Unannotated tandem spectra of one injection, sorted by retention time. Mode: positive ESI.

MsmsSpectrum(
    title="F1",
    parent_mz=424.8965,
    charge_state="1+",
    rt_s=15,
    masses=[90.9766,220.9346,288.9217,365.1100],
    heights=[100.0,55.1,27.3,4.5]
)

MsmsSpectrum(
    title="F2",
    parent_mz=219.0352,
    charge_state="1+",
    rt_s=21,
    masses=[62.9821,85.0284,87.9770,132.0392,157.0347,158.0189,176.0292,219.0328],
    heights=[36.2,4.3,20.2,4.0,9.2,100.0,4.3,37.1]
)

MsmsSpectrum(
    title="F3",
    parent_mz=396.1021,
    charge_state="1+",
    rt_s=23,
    masses=[84.0443,91.8644,100.1348,164.9296,219.0359,224.8172,283.1495,293.1210,338.1438,339.1454],
    heights=[5.5,8.6,5.6,15.7,15.4,5.7,6.1,6.4,100.0,10.8]
)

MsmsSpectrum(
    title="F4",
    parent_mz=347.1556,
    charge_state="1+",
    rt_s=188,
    masses=[62.9820,79.9755,136.0612,165.0264,176.0660,186.0502,231.1454,275.1331,347.1556],
    heights=[5.2,2.7,3.3,3.3,8.3,15.9,3.6,5.0,100.0]
)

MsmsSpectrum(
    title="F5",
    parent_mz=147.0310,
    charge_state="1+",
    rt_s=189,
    masses=[84.0445,122.0191,124.0149,142.0255],
    heights=[10.5,6.5,100.0,10.2]
)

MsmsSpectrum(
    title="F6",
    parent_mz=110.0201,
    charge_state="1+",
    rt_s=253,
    masses=[77.9989,87.0041,96.0092],
    heights=[12.8,100.0,8.4]
)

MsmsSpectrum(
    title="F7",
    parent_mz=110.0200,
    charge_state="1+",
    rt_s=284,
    masses=[67.0546,77.9990,81.0700,87.0042,96.0093],
    heights=[4.9,15.9,4.5,100.0,9.2]
)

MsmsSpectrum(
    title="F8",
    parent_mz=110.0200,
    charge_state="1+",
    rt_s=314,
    masses=[67.0546,77.9990,87.0041,88.0041,96.0093],
    heights=[4.4,12.2,100.0,4.3,9.6]
)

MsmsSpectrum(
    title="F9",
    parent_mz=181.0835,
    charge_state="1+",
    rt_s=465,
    masses=[57.9354,98.9613,116.9719,123.0418,123.0804,139.9877,140.0683,181.0842],
    heights=[8.1,8.9,100.0,12.0,6.5,26.6,4.5,8.6]
)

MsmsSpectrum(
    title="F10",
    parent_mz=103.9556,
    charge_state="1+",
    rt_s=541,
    masses=[58.0655,60.0814,62.9295],
    heights=[9.7,7.0,100.0]
)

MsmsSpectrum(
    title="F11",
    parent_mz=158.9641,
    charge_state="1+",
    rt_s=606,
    masses=[72.9170,90.9767,131.0856],
    heights=[4.3,100.0,6.7]
)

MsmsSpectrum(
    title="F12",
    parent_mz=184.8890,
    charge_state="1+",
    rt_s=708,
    masses=[59.0607,68.9200,73.0901,86.0351,111.9511,114.0299,123.1159,125.0712,125.0964,144.8190,184.8891],
    heights=[15.3,5.6,5.4,9.8,6.2,16.5,7.3,10.9,10.3,6.6,100.0]
)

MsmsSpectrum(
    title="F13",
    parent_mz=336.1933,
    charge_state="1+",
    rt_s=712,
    masses=[53.9740,55.9485,64.9778,95.9466,124.0867,141.0469,200.9526,213.1137,218.8693,254.1422,269.0816,278.1396,295.1663,316.0789,336.1930],
    heights=[5.4,5.5,100.0,6.4,15.6,7.3,14.2,54.5,7.3,6.8,7.7,9.3,7.7,7.0,83.6]
)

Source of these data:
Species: Pseudomonas psychrophila
Acquired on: Q Exactive
Study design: Extracts of Pseudomonas psychrophila isolates from cheese were profiled by untargeted LC-MS/MS. Some cultures were grown with added iron (3 mM Fe), alongside blanks and standard mixes.
Preparation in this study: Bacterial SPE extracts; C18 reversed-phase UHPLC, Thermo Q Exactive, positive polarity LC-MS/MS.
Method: C18 RP, positive, Q Exactive
Title: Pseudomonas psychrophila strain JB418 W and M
